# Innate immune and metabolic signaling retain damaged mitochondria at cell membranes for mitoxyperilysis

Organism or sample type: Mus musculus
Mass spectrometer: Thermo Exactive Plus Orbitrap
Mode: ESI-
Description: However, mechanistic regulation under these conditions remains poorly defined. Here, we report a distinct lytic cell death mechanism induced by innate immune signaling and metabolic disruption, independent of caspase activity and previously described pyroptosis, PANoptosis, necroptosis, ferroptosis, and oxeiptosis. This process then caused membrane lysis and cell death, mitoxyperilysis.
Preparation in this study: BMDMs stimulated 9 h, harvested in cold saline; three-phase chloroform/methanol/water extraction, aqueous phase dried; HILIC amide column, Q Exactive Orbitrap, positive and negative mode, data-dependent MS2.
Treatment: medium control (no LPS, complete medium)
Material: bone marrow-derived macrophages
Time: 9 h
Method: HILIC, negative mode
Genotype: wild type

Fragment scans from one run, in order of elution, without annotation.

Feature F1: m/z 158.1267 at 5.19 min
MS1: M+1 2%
productMz 78.919; height 8 / productMz 114.949; height 1 / productMz 116.929; height 3 / productMz 158.127; height 100

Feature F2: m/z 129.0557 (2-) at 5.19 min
productMz 84.943; height 6 / productMz 85.029; height 3 / productMz 85.066; height 3 / productMz 101.061; height 2 / productMz 129.056; height 100

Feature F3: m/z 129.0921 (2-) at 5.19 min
productMz 67.623; height 11 / productMz 84.943; height 45 / productMz 85.029; height 21 / productMz 85.066; height 32 / productMz 101.061; height 17 / productMz 129.092; height 100

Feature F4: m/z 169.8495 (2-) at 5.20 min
productMz 78.919; height 6 / productMz 79.957; height 1 / productMz 80.917; height 14 / productMz 126.002; height 4 / productMz 126.064; height 1 / productMz 137.984; height 1 / productMz 138.005; height 1 / productMz 169.850; height 100

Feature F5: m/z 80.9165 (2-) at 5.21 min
productMz 80.917; height 100

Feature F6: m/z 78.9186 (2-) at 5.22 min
productMz 78.919; height 100

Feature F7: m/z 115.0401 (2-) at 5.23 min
productMz 56.097; height 2 / productMz 59.787; height 2 / productMz 71.013; height 10 / productMz 71.050; height 11 / productMz 75.910; height 2 / productMz 77.005; height 2 / productMz 84.379; height 2 / productMz 91.634; height 2 / productMz 97.931; height 15 / productMz 98.484; height 2 / productMz 100.848; height 2 / productMz 115.040; height 100 / productMz 130.699; height 2 / productMz 133.106; height 2

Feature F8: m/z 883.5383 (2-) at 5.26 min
productMz 78.959; height 29 / productMz 96.970; height 9 / productMz 152.996; height 31 / productMz 223.001; height 14 / productMz 241.012; height 68 / productMz 255.233; height 4 / productMz 259.022; height 8 / productMz 259.243; height 7 / productMz 281.249; height 100 / productMz 297.038; height 6 / productMz 303.233; height 61 / productMz 315.049; height 5 / productMz 417.241; height 4 / productMz 579.295; height 3

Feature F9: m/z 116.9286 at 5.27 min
productMz 71.050; height 1 / productMz 73.029; height 1 / productMz 99.926; height 11 / productMz 116.929; height 100

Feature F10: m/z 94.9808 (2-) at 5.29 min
productMz 76.970; height 3 / productMz 79.957; height 29 / productMz 91.632; height 2 / productMz 94.981; height 100

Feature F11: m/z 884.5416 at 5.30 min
productMz 78.959; height 49 / productMz 96.970; height 14 / productMz 152.996; height 48 / productMz 223.001; height 21 / productMz 241.012; height 100 / productMz 242.015; height 13 / productMz 259.022; height 12 / productMz 259.243; height 7 / productMz 281.249; height 97 / productMz 282.252; height 57 / productMz 283.264; height 13 / productMz 297.038; height 9 / productMz 303.233; height 60 / productMz 304.237; height 39

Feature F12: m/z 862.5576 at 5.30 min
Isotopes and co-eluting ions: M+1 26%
productMz 78.959; height 23 / productMz 96.970; height 7 / productMz 152.996; height 25 / productMz 223.002; height 12 / productMz 241.012; height 49 / productMz 242.015; height 8 / productMz 259.022; height 6 / productMz 279.233; height 6 / productMz 280.237; height 4 / productMz 281.249; height 100 / productMz 282.252; height 65 / productMz 283.265; height 6 / productMz 284.268; height 3 / productMz 297.038; height 5

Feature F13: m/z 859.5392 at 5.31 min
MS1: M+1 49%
productMz 78.959; height 43 / productMz 96.970; height 12 / productMz 152.996; height 49 / productMz 223.001; height 23 / productMz 241.012; height 100 / productMz 255.233; height 69 / productMz 256.236; height 12 / productMz 259.022; height 11 / productMz 277.217; height 10 / productMz 279.233; height 77 / productMz 281.249; height 76 / productMz 283.264; height 12 / productMz 297.038; height 9 / productMz 305.249; height 52

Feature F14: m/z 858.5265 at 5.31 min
productMz 78.959; height 44 / productMz 96.970; height 13 / productMz 152.996; height 46 / productMz 223.001; height 20 / productMz 241.012; height 95 / productMz 242.015; height 14 / productMz 255.233; height 100 / productMz 256.236; height 54 / productMz 259.022; height 11 / productMz 259.243; height 8 / productMz 297.038; height 8 / productMz 303.233; height 58 / productMz 304.237; height 45 / productMz 315.049; height 6

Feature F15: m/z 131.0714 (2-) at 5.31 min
productMz 59.013; height 20 / productMz 69.034; height 1 / productMz 73.029; height 26 / productMz 75.008; height 9 / productMz 85.066; height 31 / productMz 87.045; height 38 / productMz 99.009; height 2 / productMz 101.061; height 2 / productMz 103.077; height 1 / productMz 113.025; height 2 / productMz 131.071; height 100

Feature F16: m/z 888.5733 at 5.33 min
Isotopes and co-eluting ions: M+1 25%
productMz 78.959; height 47 / productMz 96.970; height 13 / productMz 152.996; height 51 / productMz 223.001; height 22 / productMz 241.012; height 100 / productMz 242.015; height 18 / productMz 281.249; height 19 / productMz 282.252; height 11 / productMz 283.264; height 93 / productMz 284.268; height 62 / productMz 305.249; height 75 / productMz 306.252; height 56 / productMz 307.265; height 16 / productMz 308.268; height 13

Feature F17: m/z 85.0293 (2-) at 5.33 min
productMz 68.956; height 1 / productMz 85.029; height 100 / productMz 103.017; height 1

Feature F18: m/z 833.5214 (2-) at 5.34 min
productMz 78.959; height 31 / productMz 96.970; height 9 / productMz 152.996; height 39 / productMz 223.001; height 18 / productMz 241.012; height 75 / productMz 253.217; height 98 / productMz 255.233; height 22 / productMz 259.022; height 8 / productMz 279.233; height 26 / productMz 281.249; height 100 / productMz 297.038; height 8 / productMz 315.049; height 5 / productMz 417.242; height 6 / productMz 579.295; height 5

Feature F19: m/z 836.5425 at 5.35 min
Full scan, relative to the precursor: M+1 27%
productMz 78.959; height 70 / productMz 96.970; height 17 / productMz 152.996; height 100 / productMz 223.001; height 22 / productMz 241.012; height 87 / productMz 242.015; height 15 / productMz 253.217; height 11 / productMz 255.233; height 96 / productMz 256.236; height 57 / productMz 281.249; height 94 / productMz 282.252; height 66 / productMz 283.264; height 97 / productMz 284.268; height 17 / productMz 329.249; height 14

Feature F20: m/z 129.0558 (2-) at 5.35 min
productMz 57.034; height 7 / productMz 59.013; height 11 / productMz 85.029; height 100 / productMz 111.045; height 3 / productMz 129.056; height 22

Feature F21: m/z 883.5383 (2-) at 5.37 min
productMz 78.959; height 31 / productMz 96.970; height 9 / productMz 152.996; height 33 / productMz 223.002; height 15 / productMz 241.012; height 73 / productMz 255.233; height 12 / productMz 259.022; height 9 / productMz 259.243; height 8 / productMz 281.249; height 100 / productMz 283.264; height 5 / productMz 297.038; height 7 / productMz 303.233; height 61 / productMz 315.049; height 5 / productMz 329.249; height 6

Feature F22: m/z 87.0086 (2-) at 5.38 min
productMz 51.619; height 1 / productMz 51.686; height 1 / productMz 52.278; height 1 / productMz 55.165; height 1 / productMz 74.249; height 1 / productMz 82.038; height 2 / productMz 85.229; height 1 / productMz 87.009; height 100 / productMz 91.521; height 2 / productMz 91.633; height 2 / productMz 93.153; height 1

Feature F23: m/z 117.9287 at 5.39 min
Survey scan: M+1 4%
productMz 100.926; height 10 / productMz 117.929; height 100

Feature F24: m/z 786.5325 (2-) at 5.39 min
productMz 78.959; height 39 / productMz 96.970; height 7 / productMz 152.996; height 70 / productMz 279.233; height 17 / productMz 281.249; height 100 / productMz 283.264; height 53

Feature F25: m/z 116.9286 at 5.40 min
productMz 71.050; height 1 / productMz 73.029; height 1 / productMz 87.045; height 1 / productMz 99.926; height 11 / productMz 116.929; height 100

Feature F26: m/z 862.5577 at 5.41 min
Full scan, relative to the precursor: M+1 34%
productMz 78.959; height 21 / productMz 96.970; height 7 / productMz 152.996; height 25 / productMz 223.001; height 12 / productMz 241.012; height 49 / productMz 242.015; height 8 / productMz 259.022; height 5 / productMz 279.233; height 5 / productMz 280.236; height 3 / productMz 281.249; height 100 / productMz 282.252; height 66 / productMz 283.264; height 5 / productMz 297.038; height 5 / productMz 580.298; height 3

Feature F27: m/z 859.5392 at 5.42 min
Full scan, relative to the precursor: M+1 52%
productMz 78.959; height 41 / productMz 96.970; height 13 / productMz 152.996; height 48 / productMz 223.001; height 23 / productMz 241.012; height 100 / productMz 255.233; height 62 / productMz 256.236; height 9 / productMz 259.023; height 11 / productMz 277.217; height 10 / productMz 279.233; height 83 / productMz 281.249; height 80 / productMz 283.264; height 10 / productMz 297.038; height 9 / productMz 305.249; height 51

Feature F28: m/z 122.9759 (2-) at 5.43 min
productMz 64.970; height 2 / productMz 79.957; height 51 / productMz 94.981; height 48 / productMz 122.976; height 100

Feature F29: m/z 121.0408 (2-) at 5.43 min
productMz 76.708; height 3 / productMz 82.267; height 3 / productMz 93.035; height 7 / productMz 121.041; height 100 / productMz 123.342; height 3

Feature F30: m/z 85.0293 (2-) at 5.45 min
productMz 85.029; height 100 / productMz 91.631; height 3 / productMz 91.634; height 4 / productMz 99.012; height 1

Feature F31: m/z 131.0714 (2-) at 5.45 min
productMz 59.013; height 8 / productMz 73.029; height 10 / productMz 85.066; height 45 / productMz 87.045; height 100 / productMz 91.634; height 4 / productMz 113.025; height 8 / productMz 131.071; height 83

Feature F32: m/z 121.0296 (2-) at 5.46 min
productMz 76.970; height 1 / productMz 93.035; height 3 / productMz 121.030; height 100

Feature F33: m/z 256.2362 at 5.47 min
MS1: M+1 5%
productMz 176.039; height 1 / productMz 256.236; height 100

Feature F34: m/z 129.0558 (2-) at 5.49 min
productMz 85.029; height 100 / productMz 129.056; height 9

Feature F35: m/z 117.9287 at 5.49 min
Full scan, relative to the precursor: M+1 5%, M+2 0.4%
productMz 100.926; height 10 / productMz 117.929; height 100

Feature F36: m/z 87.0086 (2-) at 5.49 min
productMz 50.668; height 2 / productMz 50.753; height 2 / productMz 54.114; height 2 / productMz 58.454; height 2 / productMz 62.733; height 2 / productMz 66.884; height 2 / productMz 74.438; height 2 / productMz 76.583; height 2 / productMz 87.009; height 100 / productMz 95.820; height 2

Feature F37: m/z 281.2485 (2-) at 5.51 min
productMz 96.960; height 2 / productMz 129.019; height 1 / productMz 281.249; height 100

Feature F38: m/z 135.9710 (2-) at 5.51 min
productMz 80.965; height 6 / productMz 105.960; height 3 / productMz 109.942; height 19 / productMz 135.971; height 100

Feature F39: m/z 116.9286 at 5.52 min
productMz 71.050; height 1 / productMz 73.029; height 1 / productMz 99.926; height 11 / productMz 116.929; height 100

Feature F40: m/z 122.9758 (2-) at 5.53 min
productMz 64.970; height 2 / productMz 79.957; height 55 / productMz 94.981; height 49 / productMz 122.976; height 100

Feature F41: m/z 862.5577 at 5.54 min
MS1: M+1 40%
productMz 78.959; height 19 / productMz 96.970; height 7 / productMz 152.996; height 26 / productMz 223.001; height 11 / productMz 241.012; height 45 / productMz 242.015; height 7 / productMz 259.023; height 5 / productMz 279.233; height 5 / productMz 280.236; height 3 / productMz 281.249; height 100 / productMz 282.252; height 63 / productMz 283.265; height 5 / productMz 297.038; height 4

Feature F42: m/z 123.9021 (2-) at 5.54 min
productMz 79.957; height 3 / productMz 80.956; height 1 / productMz 91.633; height 1 / productMz 94.981; height 1 / productMz 95.984; height 1 / productMz 123.902; height 100

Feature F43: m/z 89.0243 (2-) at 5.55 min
productMz 59.013; height 1 / productMz 65.964; height 1 / productMz 71.013; height 2 / productMz 72.991; height 1 / productMz 80.534; height 1 / productMz 87.009; height 2 / productMz 89.024; height 100 / productMz 91.633; height 1 / productMz 91.697; height 1 / productMz 92.064; height 1 / productMz 95.827; height 1 / productMz 98.207; height 1 / productMz 109.604; height 1

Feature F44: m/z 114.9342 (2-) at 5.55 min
productMz 59.013; height 3 / productMz 71.013; height 5 / productMz 71.050; height 22 / productMz 97.029; height 3 / productMz 97.931; height 13 / productMz 114.934; height 100

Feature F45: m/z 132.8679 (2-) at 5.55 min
productMz 72.993; height 1 / productMz 75.008; height 4 / productMz 85.029; height 3 / productMz 115.004; height 3 / productMz 130.637; height 1 / productMz 132.868; height 100

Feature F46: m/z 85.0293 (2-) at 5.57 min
productMz 55.469; height 1 / productMz 57.034; height 1 / productMz 62.991; height 1 / productMz 67.438; height 1 / productMz 76.925; height 1 / productMz 85.029; height 100

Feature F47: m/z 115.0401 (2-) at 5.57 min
productMz 59.013; height 7 / productMz 71.013; height 13 / productMz 71.050; height 100 / productMz 97.030; height 19 / productMz 97.931; height 39 / productMz 115.040; height 64

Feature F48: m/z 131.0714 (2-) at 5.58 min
productMz 59.013; height 7 / productMz 73.029; height 7 / productMz 85.066; height 32 / productMz 87.045; height 100 / productMz 113.025; height 7 / productMz 113.061; height 14 / productMz 131.071; height 72

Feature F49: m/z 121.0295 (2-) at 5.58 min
productMz 57.613; height 1 / productMz 58.635; height 1 / productMz 61.047; height 1 / productMz 69.950; height 1 / productMz 80.764; height 1 / productMz 88.924; height 1 / productMz 91.632; height 1 / productMz 93.035; height 4 / productMz 106.761; height 1 / productMz 111.145; height 1 / productMz 114.834; height 1 / productMz 121.030; height 100 / productMz 130.071; height 1 / productMz 131.907; height 1

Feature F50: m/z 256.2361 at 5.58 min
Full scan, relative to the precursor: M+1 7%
productMz 176.039; height 1 / productMz 256.236; height 100

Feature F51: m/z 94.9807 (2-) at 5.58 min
productMz 76.970; height 14 / productMz 79.957; height 26 / productMz 94.981; height 100

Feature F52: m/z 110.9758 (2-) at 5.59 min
productMz 67.018; height 1 / productMz 79.957; height 11 / productMz 80.965; height 1 / productMz 95.952; height 2 / productMz 110.976; height 100

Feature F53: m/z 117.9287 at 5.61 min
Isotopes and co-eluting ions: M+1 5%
productMz 100.926; height 10 / productMz 117.929; height 100

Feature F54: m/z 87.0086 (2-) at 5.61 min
productMz 63.380; height 3 / productMz 67.135; height 3 / productMz 67.139; height 3 / productMz 70.152; height 3 / productMz 78.069; height 3 / productMz 78.772; height 3 / productMz 82.606; height 3 / productMz 87.009; height 100 / productMz 89.351; height 3 / productMz 91.366; height 4 / productMz 95.682; height 3

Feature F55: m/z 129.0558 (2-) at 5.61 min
productMz 85.029; height 100 / productMz 129.056; height 7

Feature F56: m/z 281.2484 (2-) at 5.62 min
productMz 85.029; height 1 / productMz 129.019; height 2 / productMz 281.249; height 100

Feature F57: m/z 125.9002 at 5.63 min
productMz 56.980; height 3 / productMz 57.975; height 3 / productMz 125.900; height 100

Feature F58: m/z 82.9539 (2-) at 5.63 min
productMz 66.959; height 4 / productMz 82.954; height 100

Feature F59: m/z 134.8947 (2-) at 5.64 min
productMz 96.820; height 1 / productMz 99.926; height 1 / productMz 107.050; height 1 / productMz 117.273; height 1 / productMz 134.895; height 100

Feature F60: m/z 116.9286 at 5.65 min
productMz 99.926; height 11 / productMz 116.929; height 100
